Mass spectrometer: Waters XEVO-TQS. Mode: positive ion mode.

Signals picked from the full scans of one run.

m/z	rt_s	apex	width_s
612.356	476	5.5e7	24
612.292	476	5.4e7	24
612.164	476	5.2e7	29
612.548	476	4.4e7	22
612.676	476	4.0e7	10
568.438	478	4.1e7	16
568.310	478	4.0e7	14
568.502	478	4.0e7	16
847.946	478	3.9e7	41
568.118	478	3.9e7	14
568.566	478	3.8e7	12
568.246	478	3.7e7	14
568.374	478	3.6e7	14
254.389	478	3.5e7	20
568.630	478	3.5e7	10
568.054	478	3.4e7	8
569.974	478	3.3e7	20
569.718	478	3.1e7	16
540.524	478	2.4e7	12
568.182	480	3.6e7	8
422.208	480	3.0e7	31
569.526	480	2.9e7	20
761.009	482	3.0e7	16
569.782	482	2.6e7	18
699.871	484	2.7e7	14
551.664	484	2.6e7	14
251.443	486	8.8e7	37
254.325	486	5.5e7	31
171.720	486	3.9e7	24
423.425	486	3.4e7	33
671.895	486	3.2e7	16
595.519	486	3.1e7	16
521.702	486	3.1e7	14
279.105	488	6.0e7	35
278.785	488	5.7e7	37
278.657	488	5.4e7	33
252.404	488	5.1e7	37
253.428	488	5.0e7	27
761.329	488	3.7e7	29
252.468	488	3.6e7	22
571.767	488	3.4e7	22
571.831	488	3.3e7	27
761.137	488	3.3e7	31
572.023	488	3.3e7	22
699.935	488	3.2e7	29
760.945	488	3.2e7	18
574.008	488	3.1e7	22
279.041	490	6.6e7	33
278.913	490	6.3e7	37
278.977	490	6.3e7	35
278.849	490	6.3e7	37
279.233	490	6.0e7	39
279.169	490	5.9e7	37
278.721	490	5.5e7	37
278.593	490	5.0e7	29
279.297	490	4.7e7	29
171.848	490	4.2e7	31
278.529	490	4.0e7	22
849.482	490	3.9e7	55
171.656	490	3.8e7	29
849.546	490	3.7e7	39
279.361	490	3.7e7	27
805.054	490	3.6e7	31
761.393	490	3.4e7	31
573.944	490	3.3e7	16
543.021	490	3.3e7	14
849.674	490	3.3e7	24
363.304	492	8.9e7	133
171.912	492	4.2e7	22
171.784	492	4.1e7	33
849.354	492	4.1e7	43
849.290	492	3.9e7	59
172.040	492	3.9e7	37
172.168	492	3.8e7	22
655.378	492	3.8e7	35
849.610	492	3.3e7	37
172.232	492	3.3e7	18
805.566	492	3.1e7	10
849.418	495	4.3e7	31
761.201	495	3.7e7	61
805.438	495	3.6e7	24
804.862	495	3.4e7	27
849.098	495	3.4e7	24
171.592	495	3.3e7	20
358.310	497	4.3e7	47
363.432	497	4.2e7	65
99.740	497	4.1e7	39
805.374	497	4.0e7	35
716.772	497	3.7e7	51
571.575	497	3.7e7	31
655.826	497	3.2e7	29
363.368	499	6.8e7	133
362.471	501	1.1e8	128
469.202	501	9.9e7	6
469.138	501	9.2e7	8
499.358	501	4.5e7	59
543.277	501	4.4e7	47
499.486	501	4.3e7	47
499.166	501	4.0e7	12
788.089	503	9.3e7	16
543.341	503	5.5e7	86
543.469	503	5.1e7	61
521.253	503	4.4e7	57
656.274	505	1.1e8	67
656.722	505	1.1e8	94
656.786	505	1.0e8	96
656.210	505	1.0e8	69
536.299	505	1.0e8	12
656.146	505	1.0e8	88
656.082	505	9.8e7	67
656.850	505	9.0e7	96
362.343	505	8.9e7	128
656.018	505	8.9e7	88
536.427	505	7.9e7	10
536.363	505	7.9e7	12
657.298	505	7.1e7	98
657.362	505	6.4e7	92
655.954	505	6.0e7	100
657.490	505	5.8e7	55
657.426	505	5.5e7	55
657.554	505	5.3e7	53
657.618	505	5.0e7	55
657.682	505	4.9e7	14
655.890	505	4.4e7	55
521.189	505	4.2e7	41
145.977	505	3.7e7	18
521.510	507	5.8e7	92
803.966	507	4.0e7	63
520.997	507	3.6e7	41
521.381	509	5.6e7	53
521.445	509	5.6e7	84
521.318	509	5.4e7	51
543.213	509	4.0e7	45
145.785	509	3.6e7	18
521.702	511	4.1e7	22
521.061	511	3.8e7	49
565.621	511	3.7e7	45
146.041	511	3.7e7	14
663.572	513	1.0e8	8
499.294	513	4.7e7	47
715.940	513	4.0e7	55
147.450	513	4.0e7	14
543.085	513	3.9e7	39
804.798	513	3.8e7	57
543.789	513	3.6e7	20
145.721	513	3.6e7	12
146.105	513	3.6e7	14
628.681	513	3.5e7	10
761.073	513	3.4e7	14
732.201	515	4.1e7	10
543.725	515	3.9e7	20
145.913	515	3.9e7	14
732.265	515	3.6e7	10
805.566	515	3.5e7	12
849.354	515	3.2e7	10
100.252	517	5.0e7	47
543.533	517	5.0e7	63
499.550	517	4.8e7	45
99.996	517	4.7e7	55
543.597	517	4.5e7	49
99.868	517	4.5e7	51
499.422	517	4.3e7	47
100.188	517	4.3e7	41
99.804	517	4.2e7	51
543.661	517	4.0e7	47
820.674	517	4.0e7	14
805.182	517	3.9e7	59
551.280	517	3.8e7	45
761.329	517	3.5e7	12
761.457	517	3.3e7	12
551.152	517	3.2e7	12
99.932	519	4.4e7	51
145.849	519	3.8e7	18
572.983	523	6.4e7	18
573.111	523	5.8e7	18
573.239	523	5.0e7	67
551.664	525	5.1e7	33
551.856	525	4.7e7	27
595.967	529	1.1e8	16
551.984	529	1.0e8	16
551.920	529	7.7e7	24
565.621	531	9.4e7	12
565.493	531	8.7e7	49
565.429	531	8.6e7	35
565.557	531	8.4e7	39
565.685	531	7.7e7	14
565.365	531	7.4e7	49
565.749	531	7.4e7	24
565.173	531	7.4e7	22
565.237	531	7.1e7	37
565.301	531	7.0e7	53
565.813	531	6.9e7	29
565.109	531	6.4e7	24
655.314	531	5.2e7	90
100.124	531	5.0e7	86
521.702	533	4.3e7	27
788.601	533	4.1e7	27
543.213	533	4.0e7	27
543.469	535	4.8e7	27
760.753	535	4.2e7	27
543.277	535	4.1e7	24
776.502	535	4.0e7	18
832.262	535	3.8e7	24
849.418	535	3.7e7	24
672.727	535	3.7e7	20
832.582	535	3.6e7	27
595.391	535	3.6e7	22
654.930	537	8.8e7	92
654.738	537	8.2e7	94
654.674	537	7.7e7	94
99.868	537	5.9e7	18
654.545	537	5.8e7	100
100.188	537	4.9e7	29
116.070	537	4.5e7	18
99.676	537	4.5e7	27
254.004	537	4.5e7	27
595.519	537	4.4e7	24
100.316	537	4.3e7	18
358.310	537	4.3e7	24
788.281	537	4.2e7	29
254.068	537	4.2e7	24
744.236	537	4.1e7	29
744.172	537	4.0e7	27
804.990	537	3.9e7	24
788.153	537	3.8e7	24
849.482	537	3.7e7	27
469.395	537	3.5e7	20
254.132	537	3.4e7	27
656.978	539	9.1e7	94
656.914	539	8.7e7	98
654.866	539	8.6e7	94
654.994	539	8.5e7	94
657.170	539	7.9e7	98
657.234	539	7.6e7	96
655.122	539	7.5e7	96
654.610	539	6.9e7	98
655.186	539	6.6e7	116
655.250	539	6.2e7	112
628.041	539	5.1e7	27
654.481	539	4.9e7	20
628.681	539	4.6e7	16
788.473	539	4.5e7	27
788.217	539	4.5e7	24
584.315	539	4.4e7	18
655.826	539	4.3e7	20
363.432	539	4.2e7	24
776.182	539	4.1e7	20
776.246	539	4.1e7	22
805.438	539	4.0e7	27
584.443	539	4.0e7	20
744.621	539	3.8e7	27
655.506	539	3.8e7	14
469.330	539	3.6e7	16
776.118	539	3.6e7	16
849.546	539	3.6e7	20
655.762	539	3.6e7	10
584.059	539	3.6e7	8
499.678	539	3.6e7	20
253.620	539	3.5e7	24
628.745	539	3.5e7	12
655.570	539	3.5e7	16
805.566	539	3.5e7	18
672.791	539	3.1e7	14
657.106	541	8.5e7	96
521.318	541	6.0e7	27
521.381	541	5.7e7	29
628.169	541	5.5e7	24
628.617	541	4.9e7	22
521.638	541	4.8e7	29
657.490	541	4.6e7	22
657.426	541	4.5e7	22
116.135	541	4.4e7	18
655.890	541	4.4e7	22
803.966	541	4.3e7	20
499.486	541	4.3e7	27
776.374	541	4.1e7	22
805.374	541	4.1e7	27
805.310	541	4.0e7	27
849.162	541	3.9e7	20
732.137	541	3.8e7	12
700.704	541	3.5e7	24
612.356	541	3.4e7	18
68.487	543	1.0e8	49
543.405	543	5.3e7	100
543.597	543	4.8e7	27
657.554	543	4.4e7	18
805.246	543	4.3e7	92
744.429	543	4.3e7	27
761.073	543	4.1e7	20
805.054	543	4.0e7	24
820.098	543	4.0e7	18
849.290	543	4.0e7	27
115.942	543	4.0e7	18
832.454	543	3.9e7	27
805.502	543	3.8e7	22
584.251	543	3.7e7	18
115.814	543	3.6e7	14
732.201	543	3.5e7	8
627.913	543	3.5e7	18
820.738	543	3.3e7	8
655.698	543	3.2e7	14
543.533	545	4.5e7	27
848.778	545	4.5e7	27
744.493	545	4.4e7	27
116.006	545	4.3e7	16
116.199	545	4.2e7	18
672.663	545	4.2e7	20
573.303	545	4.1e7	24
761.137	545	3.9e7	18
804.926	545	3.9e7	24
759.921	545	3.9e7	22
116.263	545	3.8e7	12
573.688	545	3.8e7	18
584.123	545	3.7e7	16
584.379	545	3.6e7	18
573.047	545	3.6e7	10
612.420	545	3.6e7	16
732.457	545	3.6e7	12
761.522	545	3.4e7	16
572.983	545	3.4e7	10
573.815	545	3.4e7	12
832.198	545	3.3e7	18
657.042	548	8.6e7	98
700.448	548	5.5e7	29
100.060	548	5.4e7	90
700.384	548	5.4e7	29
499.422	548	5.2e7	24
848.714	548	5.1e7	27
499.358	548	5.0e7	24
804.734	548	4.5e7	102
499.614	548	4.5e7	24
521.766	548	4.3e7	20
253.876	548	4.3e7	27
99.740	548	4.3e7	29
716.708	548	4.3e7	27
804.798	548	4.2e7	20
700.640	548	4.1e7	27
849.226	548	4.1e7	27
820.162	548	4.0e7	22
657.618	548	4.0e7	14
521.061	548	3.8e7	20
543.917	548	3.8e7	18
849.610	548	3.7e7	24
717.285	548	3.6e7	20
499.101	548	3.6e7	20
573.752	548	3.6e7	18
521.894	548	3.6e7	16
717.349	548	3.5e7	14
848.842	548	3.4e7	22
551.216	548	3.4e7	12
717.156	548	3.4e7	20
832.646	548	3.2e7	20
573.111	548	3.2e7	14
69.384	550	6.8e7	45
521.574	550	6.0e7	100
521.253	550	5.3e7	27
252.276	550	5.0e7	29
700.127	550	5.0e7	31
820.546	550	4.9e7	24
499.294	550	4.6e7	24
820.610	550	4.6e7	22
251.507	550	4.6e7	31
700.063	550	4.5e7	31
499.550	550	4.5e7	22
700.576	550	4.4e7	31
805.182	550	4.3e7	27
805.118	550	4.2e7	24
761.009	550	4.0e7	16
761.393	550	3.9e7	22
761.265	550	3.9e7	24
760.881	550	3.8e7	16
761.329	550	3.8e7	16
520.997	550	3.8e7	20
543.149	550	3.7e7	22
551.664	550	3.7e7	12
595.455	550	3.7e7	18
832.390	550	3.7e7	27
252.340	550	3.6e7	24
253.684	550	3.6e7	12
543.085	550	3.5e7	20
760.945	550	3.5e7	20
499.166	550	3.4e7	16
499.742	550	3.3e7	10
804.862	550	3.3e7	16
491.227	550	3.3e7	12
513.251	550	3.3e7	8
362.407	552	9.8e7	128
521.125	552	4.6e7	24
521.189	552	4.6e7	27
761.201	552	4.3e7	22
499.230	552	4.2e7	16
521.830	552	3.9e7	24
491.547	552	3.8e7	10
363.496	552	3.3e7	16
146.233	554	9.1e7	14
147.962	554	7.4e7	16
146.297	554	7.4e7	14
147.898	554	7.2e7	14
147.834	554	6.8e7	14
147.642	554	6.7e7	14
